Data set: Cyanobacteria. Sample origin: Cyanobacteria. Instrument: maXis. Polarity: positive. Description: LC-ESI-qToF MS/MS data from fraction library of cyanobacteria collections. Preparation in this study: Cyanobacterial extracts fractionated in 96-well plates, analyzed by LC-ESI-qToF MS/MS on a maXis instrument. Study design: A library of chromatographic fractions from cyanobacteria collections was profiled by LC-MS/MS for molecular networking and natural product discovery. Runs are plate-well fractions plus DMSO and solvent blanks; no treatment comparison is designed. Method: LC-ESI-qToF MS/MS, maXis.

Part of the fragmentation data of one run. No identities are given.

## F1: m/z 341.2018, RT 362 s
m/z 339.1928 int 999, m/z 325.2179 int 548, m/z 313.1691 int 492, m/z 281.1420 int 486, m/z 263.1326 int 638, m/z 207.1128 int 382, m/z 197.0814 int 388, m/z 163.0927 int 374, m/z 129.0719 int 437, m/z 128.0790 int 374

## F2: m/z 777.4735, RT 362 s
m/z 427.2448 int 147, m/z 421.2963 int 97, m/z 391.2429 int 82, m/z 377.2583 int 116, m/z 376.2523 int 243, m/z 375.2504 int 999, m/z 374.2433 int 114, m/z 373.2368 int 321, m/z 368.2219 int 104, m/z 367.2259 int 215

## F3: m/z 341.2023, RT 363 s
m/z 339.1943 int 465, m/z 313.1731 int 543, m/z 263.1413 int 999, m/z 211.1188 int 827, m/z 167.0816 int 448, m/z 159.1019 int 551, m/z 145.0999 int 439, m/z 133.0314 int 456, m/z 123.0792 int 465, m/z 91.0556 int 448

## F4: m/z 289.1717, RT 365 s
m/z 287.1313 int 861, m/z 270.9353 int 792, m/z 249.2000 int 879, m/z 227.1689 int 810, m/z 191.1424 int 965, m/z 179.0867 int 982, m/z 177.9832 int 999, m/z 176.1216 int 896, m/z 144.1014 int 844, m/z 97.0673 int 896

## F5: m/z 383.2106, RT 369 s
m/z 365.2065 int 246, m/z 325.2185 int 199, m/z 313.1664 int 191, m/z 297.1464 int 999, m/z 296.1800 int 201, m/z 295.1560 int 179, m/z 263.1294 int 191, m/z 256.1446 int 274, m/z 216.1094 int 236, m/z 175.0731 int 300

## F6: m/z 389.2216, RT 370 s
m/z 387.2110 int 999, m/z 313.1861 int 231, m/z 304.2141 int 197, m/z 302.0348 int 261, m/z 282.1909 int 193, m/z 282.1474 int 220, m/z 279.1952 int 189, m/z 247.1561 int 182, m/z 167.1408 int 182, m/z 120.0600 int 212

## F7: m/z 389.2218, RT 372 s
m/z 387.2107 int 999, m/z 363.0854 int 768, m/z 357.1552 int 845, m/z 329.1735 int 845, m/z 327.9434 int 753, m/z 279.1401 int 768, m/z 252.1493 int 753, m/z 247.1372 int 968, m/z 241.1113 int 799, m/z 164.0599 int 737

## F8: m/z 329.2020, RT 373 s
m/z 327.2328 int 999, m/z 326.2321 int 116, m/z 309.2163 int 110, m/z 294.0912 int 114, m/z 286.3177 int 134, m/z 282.9802 int 106, m/z 232.1430 int 139, m/z 231.1404 int 136, m/z 159.1110 int 188, m/z 134.1100 int 113

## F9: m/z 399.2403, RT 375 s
m/z 397.7383 int 655, m/z 397.2342 int 999, m/z 381.1931 int 337, m/z 381.1628 int 377, m/z 361.2751 int 364, m/z 339.2877 int 337, m/z 281.0553 int 331, m/z 221.0498 int 357, m/z 153.0210 int 364, m/z 145.1032 int 331

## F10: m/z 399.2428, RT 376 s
m/z 397.7334 int 258, m/z 397.2320 int 999, m/z 397.1430 int 346, m/z 314.1798 int 302, m/z 301.1367 int 320, m/z 286.0314 int 284, m/z 285.1234 int 271, m/z 227.0909 int 271, m/z 140.9760 int 244, m/z 100.0783 int 280

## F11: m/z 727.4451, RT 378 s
m/z 646.1467 int 325, m/z 397.1790 int 343, m/z 389.2381 int 465, m/z 375.2535 int 999, m/z 374.2367 int 494, m/z 373.2350 int 970, m/z 371.1562 int 401, m/z 362.2442 int 331, m/z 301.1664 int 360, m/z 151.0359 int 366

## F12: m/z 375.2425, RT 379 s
m/z 373.2353 int 999, m/z 372.7207 int 32, m/z 371.2206 int 56, m/z 365.2205 int 34, m/z 313.1685 int 37, m/z 301.1389 int 43, m/z 295.1606 int 44, m/z 289.1764 int 33, m/z 279.1904 int 58, m/z 217.0832 int 65

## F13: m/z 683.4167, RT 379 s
m/z 471.1558 int 839, m/z 375.2508 int 839, m/z 361.1799 int 839, m/z 335.2565 int 821, m/z 299.1026 int 875, m/z 293.2120 int 999, m/z 173.0482 int 946, m/z 143.0253 int 999, m/z 131.0809 int 839, m/z 109.0635 int 839

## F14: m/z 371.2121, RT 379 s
m/z 335.2681 int 500, m/z 313.1706 int 775, m/z 301.1819 int 744, m/z 293.2188 int 856, m/z 285.1174 int 601, m/z 281.1435 int 999, m/z 251.1306 int 540, m/z 171.1043 int 500, m/z 117.0719 int 520, m/z 95.0486 int 520

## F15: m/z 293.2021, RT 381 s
m/z 291.1536 int 285, m/z 251.1314 int 381, m/z 249.1903 int 357, m/z 232.8920 int 266, m/z 231.1731 int 309, m/z 193.0846 int 280, m/z 185.1305 int 270, m/z 160.1341 int 999, m/z 159.1179 int 430, m/z 107.0855 int 367

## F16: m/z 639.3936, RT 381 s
m/z 637.3378 int 480, m/z 514.2815 int 393, m/z 487.6605 int 441, m/z 405.2794 int 385, m/z 405.2033 int 385, m/z 363.2085 int 511, m/z 331.1664 int 378, m/z 301.1739 int 999, m/z 294.1770 int 378, m/z 285.1306 int 401

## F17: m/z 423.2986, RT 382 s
m/z 421.2923 int 999, m/z 419.2231 int 303, m/z 365.7222 int 277, m/z 293.1809 int 246, m/z 239.0917 int 241, m/z 232.1180 int 267, m/z 224.1319 int 256, m/z 199.1123 int 251, m/z 178.1348 int 298, m/z 177.0253 int 288

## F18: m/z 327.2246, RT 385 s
m/z 325.2191 int 908, m/z 309.2248 int 991, m/z 197.1320 int 776, m/z 187.1497 int 801, m/z 181.0981 int 933, m/z 173.1319 int 999, m/z 143.0838 int 702, m/z 131.0866 int 982, m/z 129.0688 int 751, m/z 117.0682 int 702

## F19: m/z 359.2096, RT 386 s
m/z 357.2015 int 441, m/z 309.2039 int 510, m/z 283.1633 int 358, m/z 280.1356 int 365, m/z 275.1608 int 655, m/z 249.1536 int 999, m/z 232.1394 int 427, m/z 161.1367 int 358, m/z 137.0881 int 372, m/z 137.0588 int 627

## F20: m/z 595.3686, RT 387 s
m/z 509.2681 int 999, m/z 380.1528 int 256, m/z 375.0945 int 256, m/z 319.2306 int 297, m/z 278.1107 int 256, m/z 215.0908 int 266, m/z 214.9181 int 308, m/z 183.1095 int 272, m/z 171.0589 int 384, m/z 155.0654 int 277

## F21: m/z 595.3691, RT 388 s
m/z 593.8018 int 713, m/z 592.3963 int 727, m/z 509.2632 int 999, m/z 470.0109 int 830, m/z 420.7523 int 688, m/z 342.1163 int 727, m/z 249.0746 int 727, m/z 243.1180 int 817, m/z 201.0913 int 675, m/z 109.0633 int 805

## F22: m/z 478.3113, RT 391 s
m/z 450.2798 int 311, m/z 449.2840 int 481, m/z 435.2576 int 339, m/z 434.2561 int 999, m/z 420.2876 int 245, m/z 401.2424 int 325, m/z 383.2167 int 250, m/z 363.2301 int 273, m/z 155.0094 int 287, m/z 108.9969 int 306

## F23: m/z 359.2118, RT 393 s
m/z 349.1785 int 87, m/z 318.2466 int 75, m/z 300.1989 int 375, m/z 299.1989 int 999, m/z 255.1035 int 82, m/z 249.0780 int 79, m/z 233.1107 int 146, m/z 153.0434 int 76, m/z 151.0346 int 270, m/z 114.1000 int 76

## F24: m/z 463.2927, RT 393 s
m/z 386.2263 int 149, m/z 384.2204 int 303, m/z 383.2167 int 451, m/z 324.2017 int 339, m/z 323.1999 int 999, m/z 304.1069 int 119, m/z 214.0788 int 131, m/z 188.0955 int 128, m/z 177.1297 int 133, m/z 66.0921 int 144

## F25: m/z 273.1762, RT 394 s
m/z 273.1801 int 999, m/z 255.2092 int 168, m/z 231.1712 int 196, m/z 217.1587 int 172, m/z 215.1843 int 200, m/z 213.1679 int 141, m/z 161.0970 int 234, m/z 147.1433 int 115, m/z 129.0595 int 161, m/z 125.0277 int 113

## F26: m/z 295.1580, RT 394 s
m/z 293.2799 int 291, m/z 293.2074 int 494, m/z 293.1365 int 375, m/z 272.3363 int 315, m/z 253.2125 int 351, m/z 235.1696 int 589, m/z 226.0159 int 315, m/z 173.1310 int 309, m/z 160.1372 int 999, m/z 160.0019 int 303

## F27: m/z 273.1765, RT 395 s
m/z 271.3174 int 781, m/z 231.1743 int 999, m/z 215.1767 int 695, m/z 213.1646 int 781, m/z 203.0521 int 630, m/z 173.1320 int 879, m/z 161.0975 int 858, m/z 159.1137 int 608, m/z 133.1028 int 988, m/z 132.0922 int 716

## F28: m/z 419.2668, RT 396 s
m/z 417.2657 int 924, m/z 417.1660 int 612, m/z 357.2391 int 999, m/z 345.2010 int 599, m/z 334.1649 int 599, m/z 293.1474 int 612, m/z 290.1509 int 712, m/z 251.0608 int 662, m/z 162.0755 int 699, m/z 143.0634 int 587

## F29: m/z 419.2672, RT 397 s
m/z 416.7414 int 623, m/z 406.1894 int 623, m/z 401.2231 int 635, m/z 357.2470 int 940, m/z 332.2284 int 717, m/z 317.2022 int 647, m/z 293.1422 int 682, m/z 289.1447 int 740, m/z 218.1394 int 740, m/z 164.1069 int 999

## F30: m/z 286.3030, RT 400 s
m/z 284.3315 int 999, m/z 250.2195 int 602, m/z 225.1642 int 547, m/z 189.1642 int 793, m/z 135.1193 int 629, m/z 126.1004 int 588, m/z 119.1416 int 547, m/z 111.1118 int 520, m/z 105.0728 int 561, m/z 52.9072 int 848

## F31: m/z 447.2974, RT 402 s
m/z 445.2916 int 469, m/z 410.3227 int 315, m/z 377.2585 int 673, m/z 376.2560 int 999, m/z 370.3953 int 284, m/z 308.1177 int 296, m/z 307.1682 int 284, m/z 185.1401 int 352, m/z 151.1118 int 278, m/z 124.0881 int 302

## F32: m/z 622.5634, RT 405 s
m/z 619.4447 int 102, m/z 447.3005 int 54, m/z 439.2433 int 56, m/z 376.2500 int 88, m/z 375.2486 int 93, m/z 372.2707 int 62, m/z 271.3175 int 182, m/z 270.3156 int 999, m/z 143.0847 int 55, m/z 102.9800 int 54

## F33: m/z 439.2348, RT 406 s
m/z 437.5143 int 275, m/z 402.2652 int 299, m/z 401.2617 int 776, m/z 375.2501 int 999, m/z 301.1294 int 218, m/z 269.1070 int 323, m/z 251.0902 int 360, m/z 237.0823 int 238, m/z 196.1272 int 234, m/z 109.0613 int 251

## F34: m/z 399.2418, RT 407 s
m/z 397.2362 int 371, m/z 383.3374 int 284, m/z 354.1506 int 289, m/z 342.2128 int 587, m/z 341.2081 int 999, m/z 332.2273 int 348, m/z 331.2222 int 738, m/z 301.2096 int 307, m/z 195.1225 int 316, m/z 151.1095 int 362

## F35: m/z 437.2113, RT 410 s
m/z 367.1812 int 431, m/z 355.1421 int 558, m/z 349.1686 int 413, m/z 331.1528 int 346, m/z 326.1405 int 296, m/z 311.1518 int 388, m/z 287.1102 int 392, m/z 269.1035 int 296, m/z 267.0914 int 459, m/z 251.0962 int 999

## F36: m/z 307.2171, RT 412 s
m/z 305.2019 int 527, m/z 305.1576 int 999, m/z 301.1261 int 389, m/z 286.0992 int 305, m/z 269.8788 int 305, m/z 265.2131 int 298, m/z 251.0385 int 347, m/z 215.0349 int 326, m/z 177.1615 int 305, m/z 176.0163 int 340

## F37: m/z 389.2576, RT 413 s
m/z 383.8519 int 640, m/z 359.2585 int 628, m/z 321.6888 int 583, m/z 321.1465 int 662, m/z 279.2042 int 572, m/z 254.8207 int 617, m/z 251.0984 int 606, m/z 221.9713 int 651, m/z 177.0846 int 628, m/z 149.0218 int 999

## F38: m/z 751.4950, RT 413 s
m/z 401.2563 int 43, m/z 400.2542 int 250, m/z 399.2506 int 999, m/z 376.2515 int 71, m/z 375.2502 int 268, m/z 358.2113 int 16, m/z 357.2046 int 24, m/z 333.2016 int 14, m/z 287.1639 int 23, m/z 217.0862 int 13

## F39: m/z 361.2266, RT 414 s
m/z 332.1490 int 595, m/z 317.2055 int 741, m/z 301.2136 int 921, m/z 299.1941 int 999, m/z 286.3072 int 775, m/z 281.1902 int 741, m/z 263.1750 int 921, m/z 199.1603 int 651, m/z 169.1022 int 662, m/z 155.0913 int 719

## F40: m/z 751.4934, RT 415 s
m/z 401.2572 int 87, m/z 400.2529 int 365, m/z 399.2509 int 999, m/z 397.8424 int 36, m/z 376.2526 int 89, m/z 375.2492 int 332, m/z 370.2849 int 37, m/z 357.2041 int 102, m/z 317.1649 int 46, m/z 233.2112 int 37

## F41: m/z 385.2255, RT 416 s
m/z 383.2164 int 117, m/z 367.2239 int 380, m/z 326.2192 int 360, m/z 325.2133 int 999, m/z 325.1815 int 138, m/z 323.1982 int 342, m/z 299.1638 int 118, m/z 218.0862 int 204, m/z 217.0839 int 647, m/z 175.1068 int 125

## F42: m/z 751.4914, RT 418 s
m/z 401.2607 int 57, m/z 400.2544 int 244, m/z 399.2496 int 999, m/z 399.1611 int 34, m/z 377.2634 int 264, m/z 376.2506 int 89, m/z 375.2480 int 524, m/z 374.2367 int 32, m/z 373.2507 int 30, m/z 112.9169 int 31

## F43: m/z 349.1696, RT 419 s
m/z 347.2179 int 999, m/z 319.2311 int 736, m/z 291.1911 int 587, m/z 282.9107 int 552, m/z 273.1802 int 500, m/z 270.3112 int 666, m/z 261.1467 int 640, m/z 221.1185 int 543, m/z 135.0801 int 491, m/z 131.0855 int 692

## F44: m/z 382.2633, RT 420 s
m/z 380.3354 int 404, m/z 380.2851 int 839, m/z 379.2835 int 705, m/z 367.2275 int 679, m/z 325.1828 int 391, m/z 323.1972 int 999, m/z 255.1747 int 686, m/z 218.1454 int 397, m/z 177.0516 int 570, m/z 165.0490 int 384

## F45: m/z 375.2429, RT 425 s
m/z 373.2363 int 999, m/z 351.7096 int 559, m/z 346.2355 int 559, m/z 334.2038 int 569, m/z 333.2010 int 972, m/z 323.1971 int 513, m/z 277.1772 int 917, m/z 223.0996 int 513, m/z 165.0712 int 559, m/z 135.0500 int 614

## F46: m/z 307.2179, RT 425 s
m/z 305.1566 int 999, m/z 291.1676 int 233, m/z 265.2210 int 205, m/z 231.1552 int 242, m/z 221.0888 int 219, m/z 207.8442 int 214, m/z 177.1298 int 242, m/z 161.1293 int 210, m/z 125.1235 int 246, m/z 69.8824 int 210

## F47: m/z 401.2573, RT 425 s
m/z 399.3071 int 106, m/z 399.2513 int 999, m/z 339.1528 int 109, m/z 332.2360 int 116, m/z 321.2431 int 109, m/z 321.1841 int 195, m/z 291.1618 int 106, m/z 285.1275 int 113, m/z 277.2190 int 109, m/z 151.0607 int 118

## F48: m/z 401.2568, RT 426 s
m/z 399.2516 int 999, m/z 357.2061 int 207, m/z 322.2436 int 207, m/z 317.1437 int 189, m/z 314.1561 int 268, m/z 313.0741 int 180, m/z 234.0204 int 251, m/z 195.1172 int 189, m/z 135.1148 int 211, m/z 105.0790 int 185

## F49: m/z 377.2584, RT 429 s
m/z 375.2516 int 999, m/z 335.2196 int 53, m/z 277.1755 int 53

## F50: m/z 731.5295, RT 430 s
m/z 467.2892 int 20, m/z 380.2688 int 21, m/z 379.2729 int 70, m/z 378.2696 int 331, m/z 377.2655 int 999, m/z 376.2583 int 22, m/z 375.2511 int 208, m/z 371.2238 int 20, m/z 337.8385 int 22, m/z 312.1592 int 24

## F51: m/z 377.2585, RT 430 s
m/z 375.2503 int 999, m/z 335.2176 int 44, m/z 263.1595 int 22

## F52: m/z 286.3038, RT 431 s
m/z 284.3301 int 999, m/z 284.3009 int 174, m/z 271.0277 int 174, m/z 268.2953 int 387, m/z 264.0877 int 185, m/z 250.1943 int 224, m/z 227.1754 int 163, m/z 224.2483 int 188, m/z 220.9357 int 170, m/z 151.0117 int 210

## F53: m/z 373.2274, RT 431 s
m/z 373.2320 int 914, m/z 371.1601 int 449, m/z 333.2035 int 999, m/z 285.1005 int 380, m/z 277.2107 int 681, m/z 275.2112 int 380, m/z 251.0874 int 581, m/z 217.2028 int 457, m/z 195.1360 int 395, m/z 133.8431 int 356

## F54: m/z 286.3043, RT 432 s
m/z 284.3327 int 999, m/z 284.2945 int 514, m/z 221.1272 int 269, m/z 220.9378 int 344, m/z 217.1957 int 401, m/z 171.0382 int 245, m/z 170.0377 int 240, m/z 109.0999 int 245, m/z 97.1066 int 335, m/z 67.0583 int 264

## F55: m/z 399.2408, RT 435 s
m/z 397.2294 int 999, m/z 389.3850 int 939, m/z 378.2115 int 772, m/z 354.1768 int 772, m/z 286.0892 int 894, m/z 282.9138 int 772, m/z 249.1251 int 863, m/z 205.1958 int 833, m/z 199.0984 int 818, m/z 165.0251 int 894

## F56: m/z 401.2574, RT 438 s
m/z 399.3087 int 120, m/z 399.2477 int 999, m/z 359.2197 int 189, m/z 326.9464 int 115, m/z 311.2910 int 126, m/z 287.1614 int 162, m/z 265.9764 int 96, m/z 263.7094 int 94, m/z 214.2331 int 105, m/z 171.0642 int 94

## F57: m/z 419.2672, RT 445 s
m/z 417.2979 int 455, m/z 417.2589 int 999, m/z 417.1400 int 502, m/z 360.2515 int 420, m/z 359.2514 int 632, m/z 295.1610 int 295, m/z 293.7643 int 331, m/z 281.1493 int 301, m/z 221.1242 int 313, m/z 195.0992 int 319

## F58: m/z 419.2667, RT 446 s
m/z 417.2715 int 911, m/z 417.2456 int 474, m/z 377.2026 int 481, m/z 359.2533 int 765, m/z 350.8933 int 999, m/z 317.2431 int 408, m/z 268.9647 int 394, m/z 207.0963 int 394, m/z 195.1055 int 423, m/z 171.1165 int 401

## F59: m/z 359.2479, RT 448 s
m/z 357.2402 int 702, m/z 315.1888 int 558, m/z 301.2096 int 837, m/z 288.9181 int 738, m/z 275.1602 int 603, m/z 263.1605 int 513, m/z 235.1282 int 999, m/z 234.1602 int 783, m/z 183.1233 int 504, m/z 105.0681 int 756

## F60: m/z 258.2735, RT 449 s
m/z 256.2971 int 650, m/z 256.2627 int 999, m/z 195.0615 int 495, m/z 189.9891 int 446, m/z 189.1659 int 650, m/z 145.9654 int 524, m/z 141.9113 int 582, m/z 119.0874 int 553, m/z 107.9627 int 485, m/z 95.0875 int 621
